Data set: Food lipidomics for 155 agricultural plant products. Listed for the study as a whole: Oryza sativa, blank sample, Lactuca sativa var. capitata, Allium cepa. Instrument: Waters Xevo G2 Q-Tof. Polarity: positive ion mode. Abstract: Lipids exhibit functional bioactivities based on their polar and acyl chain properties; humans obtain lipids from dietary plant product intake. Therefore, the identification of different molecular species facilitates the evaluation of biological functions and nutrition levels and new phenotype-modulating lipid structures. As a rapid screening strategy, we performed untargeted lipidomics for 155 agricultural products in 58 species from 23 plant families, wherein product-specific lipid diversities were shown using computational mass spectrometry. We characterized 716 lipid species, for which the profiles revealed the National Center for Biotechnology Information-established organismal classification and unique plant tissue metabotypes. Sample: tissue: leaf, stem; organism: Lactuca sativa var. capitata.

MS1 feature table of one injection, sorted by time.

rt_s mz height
299 796.5850 4.5e2
299 392.2931 3.9e2
299 926.7102 3.4e2
299 139.1251 2.7e2
299 606.5085 2.4e2
299 832.5773 6.9e2
299 464.4127 6.0e2
299 661.5716 5.5e2
299 553.4359 4.9e2
299 555.4431 3.5e2
299 151.1230 2.5e2
299 924.7220 2.3e2
300 190.9583 7.7e2
300 857.6169 5.6e2
300 169.1341 4.0e2
300 657.5834 3.7e2
300 897.6771 2.5e2
300 1021.7046 2.4e2
300 622.5303 8.7e2
300 190.9555 7.7e2
300 842.5569 7.3e2
300 774.5825 5.2e2
300 668.6123 5.1e2
300 167.0312 3.0e2
300 147.9315 8.8e2
300 840.6187 5.0e2
300 815.6245 4.6e2
300 828.6212 4.2e2
300 549.4890 3.0e2
300 827.6540 7.0e2
300 1043.7523 5.7e2
300 279.1648 4.5e2
300 636.5942 3.3e2
300 431.3743 3.2e2
300 199.1665 2.9e2
301 864.6391 7.6e2
301 171.1462 4.1e2
302 1016.7325 9.6e2
302 1044.7523 7.3e2
302 750.5304 6.4e2
302 796.5718 6.4e2
302 610.4002 3.6e2
302 761.5747 3.5e2
302 736.5075 3.2e2
304 760.5328 8.3e2
304 595.5147 6.9e2
304 699.4120 5.9e2
304 684.5758 5.2e2
304 714.5160 3.3e2
306 551.4271 8.9e2
306 800.6577 7.8e2
307 870.6300 8.5e2
307 149.0219 5.0e2
307 712.4765 2.7e2
308 569.4279 7.1e2
308 841.6257 5.6e2
308 857.6181 3.1e2
308 701.4155 2.6e2
310 714.4884 3.7e2
310 907.5591 2.6e2
311 953.5997 1.1e3
311 779.5414 6.6e2
311 886.5258 5.1e2
315 771.5952 6.5e2
315 845.5862 6.0e2
315 915.5148 4.0e2
315 183.1528 3.9e2
317 789.6350 7.7e2
317 908.5173 7.2e2
317 827.6241 5.3e2
317 873.5801 5.2e2
317 865.6650 2.7e2
319 662.5748 6.5e2
319 1020.7787 5.2e2
319 446.3793 5.1e2
319 171.1471 2.9e2
320 1023.7005 9.6e2
320 188.9577 6.3e2
320 894.6670 6.3e2
320 392.2847 5.2e2
320 190.9567 5.0e2
320 149.9307 4.9e2
321 656.6237 8.7e2
321 954.5768 8.0e2
321 839.6397 5.5e2
321 856.6894 5.2e2
321 781.5898 3.1e2
322 857.6313 6.5e2
322 858.6242 3.8e2
322 690.5217 3.7e2
322 625.6434 2.8e2
322 569.5265 2.7e2
323 612.5526 9.1e2
323 951.6094 7.8e2
323 924.7212 5.2e2
323 954.5559 4.8e2
323 188.9635 3.5e2
323 814.5397 2.4e2
323 536.4367 9.5e2
323 829.6982 4.9e2
323 595.5266 4.3e2
323 431.3983 3.8e2
323 167.0284 3.7e2
323 686.2030 3.0e2
324 886.5592 6.3e2
324 149.0230 4.5e2
324 952.5492 5.1e2
325 640.6252 7.1e2
325 816.6582 7.0e2
325 723.6853 6.5e2
325 857.6562 3.8e2
325 338.3413 3.7e2
325 660.5925 3.6e2
325 383.3874 3.4e2
326 610.5428 8.5e2
326 940.7402 7.4e2
326 551.4288 7.1e2
326 747.6140 6.8e2
326 716.5150 6.6e2
326 977.7545 8.0e2
326 993.7627 7.6e2
326 697.6529 5.5e2
326 686.6105 4.0e2
326 690.6058 3.8e2
327 825.6898 6.9e2
327 619.5317 4.2e2
327 726.6633 2.4e2
328 579.5107 1.1e3
328 757.5511 9.2e2
328 940.7246 7.0e2
328 1019.7980 8.4e2
328 785.6284 8.0e2
328 954.6106 6.1e2
328 566.5483 4.7e2
328 648.5414 4.3e2
328 686.6054 4.1e2
328 599.4968 4.0e2
328 688.4931 2.7e2
329 845.6163 1.1e3
329 619.5524 9.8e2
329 891.5252 8.7e2
329 714.5013 3.3e2
330 170.1294 1.0e3
330 907.5242 4.0e2
330 843.5861 3.4e2
330 167.0324 2.8e2
331 1020.7656 7.1e2
333 894.6606 5.8e2
335 1024.7429 9.7e2
335 778.5371 8.1e2
335 848.6207 6.9e2
335 1025.7667 6.2e2
335 822.6048 5.9e2
335 712.4843 4.0e2
335 873.5938 3.7e2
335 551.4230 1.1e3
336 561.5006 7.0e2
336 604.5375 6.8e2
337 881.6944 9.9e2
337 594.6031 8.2e2
337 149.9301 7.1e2
337 641.6320 4.3e2
337 779.5558 3.5e2
337 691.4978 3.0e2
338 398.3928 5.3e2
338 813.6303 5.0e2
338 906.7153 2.6e2
339 916.5666 1.1e3
339 714.4890 6.7e2
339 896.7303 6.3e2
339 845.6761 5.4e2
339 149.0194 5.1e2
339 423.2708 5.0e2
339 760.5917 4.9e2
339 875.6100 4.4e2
339 1574.1743 4.0e2
339 786.6221 3.4e2
341 1044.7782 1.1e3
341 996.7839 6.9e2
341 815.7507 6.7e2
341 188.9585 5.8e2
341 860.6705 5.2e2
341 714.5159 4.7e2
341 716.5273 3.9e2
342 926.7213 4.5e2
342 895.5759 2.6e2
344 575.4986 1.1e3
344 870.6007 7.9e2
344 757.5516 7.0e2
344 1072.7950 6.8e2
344 711.6780 5.1e2
344 688.6412 4.0e2
344 822.6193 3.2e2
344 392.2841 3.0e2
345 705.6489 5.5e2
347 845.6987 1.1e3
347 690.5977 7.8e2
347 149.9332 6.5e2
347 147.9311 6.0e2
347 847.6356 5.3e2
347 926.7403 5.0e2
347 802.5985 3.3e2
347 787.5979 2.7e2
347 706.6310 2.3e2
349 1027.7820 1.1e3
349 845.5980 8.0e2
349 882.7119 6.9e2
349 854.5483 5.6e2
349 169.1316 4.6e2
349 848.6210 4.4e2
351 860.6444 9.3e2
351 784.5851 6.3e2
351 171.1488 4.1e2
352 893.5321 9.4e2
352 1004.7649 7.1e2
352 832.6848 4.8e2
352 579.5248 4.5e2
352 922.6868 4.3e2
352 448.8350 4.0e2
352 395.3564 2.9e2
352 811.6157 1.1e3
352 170.1297 7.7e2
352 518.3051 6.4e2
352 924.7349 6.3e2
352 149.0239 5.0e2
352 449.3347 5.0e2
352 171.1439 3.5e2
352 909.7500 3.1e2
353 1002.7590 1.0e3
353 725.7052 5.4e2
353 1049.7790 3.6e2
353 954.7486 2.4e2
354 724.7013 6.2e2
354 810.6179 5.3e2
354 894.5578 4.9e2
354 908.7221 3.7e2
354 867.6776 3.5e2
356 907.5402 2.5e2
357 781.5530 9.9e2
357 871.7040 9.9e2
357 690.5108 8.4e2
357 551.4305 5.6e2
357 947.5867 4.3e2
357 885.7352 3.9e2
357 930.7383 3.8e2
357 912.7163 3.2e2
357 1009.7520 2.6e2
359 896.6814 6.9e2
359 877.6251 6.2e2
359 945.5585 4.3e2
359 611.4734 3.5e2
359 669.6449 3.4e2
359 880.6507 3.1e2
359 786.6105 2.8e2
361 781.5772 6.0e2
361 757.5647 4.4e2
362 850.6311 1.1e3
362 783.5762 6.8e2
362 620.5543 5.5e2
362 964.6347 4.3e2
362 894.7219 3.4e2
362 676.5802 3.3e2
362 867.6493 2.3e2
363 884.6554 4.4e2
363 852.6328 4.4e2
363 963.6203 3.3e2
363 785.6630 3.1e2
363 712.4993 3.0e2
363 906.7209 2.7e2
363 887.6523 2.7e2
364 667.6110 9.2e2
364 395.3697 7.3e2
364 430.3796 4.9e2
364 824.6769 4.3e2
364 836.6454 4.1e2
364 167.0351 3.7e2
364 151.1259 2.8e2
364 149.0293 2.4e2
365 854.6554 9.0e2
365 844.6051 8.5e2
365 690.4929 3.4e2
365 749.6170 3.0e2
366 854.6271 7.0e2
367 568.4318 9.4e2
367 894.5412 7.7e2
367 147.9333 7.5e2
367 870.5658 6.1e2
367 507.4797 5.7e2
367 631.5727 2.8e2
367 843.5997 2.3e2
368 1056.7959 6.3e2
368 757.5349 5.2e2
368 855.6526 3.1e2
368 847.7062 3.0e2
368 872.8032 2.5e2
369 714.5052 5.8e2
369 575.5052 5.5e2
369 907.5222 3.2e2
370 732.6266 9.5e2
370 838.6724 8.3e2
370 782.6452 7.4e2
370 910.7379 6.0e2
370 779.5381 3.8e2
370 886.6447 3.7e2
370 198.1594 2.8e2
371 884.7186 8.4e2
371 883.6965 8.3e2
371 732.6542 5.4e2
371 844.5941 5.0e2
371 885.7099 4.4e2
371 897.6666 3.9e2
371 835.6758 3.7e2
371 171.1476 3.2e2
371 826.6234 3.1e2
371 712.4816 2.5e2
373 1010.7900 1.1e3
373 780.5607 1.0e3
373 149.9336 4.3e2
373 866.6567 3.6e2
373 841.6451 2.9e2
373 427.3746 2.4e2
375 690.5232 1.1e3
375 692.6110 6.3e2
375 896.6991 8.2e2
375 569.4399 7.3e2
375 873.7050 4.7e2
375 779.5542 2.8e2
375 694.6159 2.7e2
376 896.7168 6.7e2
376 756.5734 4.3e2
376 863.6748 3.7e2
376 784.5815 3.0e2
376 1075.8152 6.9e2
376 759.5647 6.6e2
376 892.5280 4.1e2
376 814.6278 2.5e2
376 909.5268 2.4e2
376 928.7521 2.4e2
377 829.6625 5.1e2
377 149.0246 4.6e2
377 864.6631 3.8e2
377 688.5018 3.0e2
378 845.6999 1.1e3
378 718.6201 8.6e2
378 834.7341 5.0e2
378 642.6029 2.4e2
378 840.6552 3.8e2
379 1031.7794 1.1e3
379 781.5441 8.6e2
379 707.6306 6.6e2
379 1074.8288 5.7e2
379 734.6540 4.1e2
379 1051.7270 3.2e2
379 147.9350 2.9e2
379 828.6329 1.0e3
379 1032.8021 5.6e2
379 1031.8331 3.3e2
379 690.5330 3.1e2
379 760.5613 2.9e2
379 720.6392 2.4e2
380 744.5809 9.4e2
380 897.7127 8.6e2
380 844.6066 5.3e2
380 702.6025 3.6e2
380 786.6398 2.5e2
380 889.7026 2.4e2
380 759.5756 9.8e2
380 756.5532 7.7e2
380 695.4492 2.5e2
381 712.6836 6.3e2
381 895.5277 5.3e2
381 745.5732 4.1e2
381 555.4603 4.0e2
381 707.5966 3.6e2
381 727.5553 2.7e2
381 778.5341 5.0e2
381 662.6422 3.5e2
381 892.5136 2.9e2
382 648.6145 6.2e2
382 690.5064 5.5e2
382 909.7206 4.5e2
382 908.7326 4.1e2
382 748.6068 3.5e2
382 323.3321 3.5e2
382 890.6927 2.5e2
382 787.6094 2.4e2
383 886.7470 6.9e2
383 782.6457 6.5e2
383 706.6446 5.4e2
383 781.5705 5.1e2
383 682.6698 3.0e2
383 1173.8909 2.4e2
384 1056.8026 6.3e2
384 714.5193 4.6e2
384 873.7067 4.0e2
384 251.1262 3.7e2
384 752.7097 3.7e2
384 752.7407 3.5e2
384 857.6781 3.0e2
384 856.6871 8.6e2
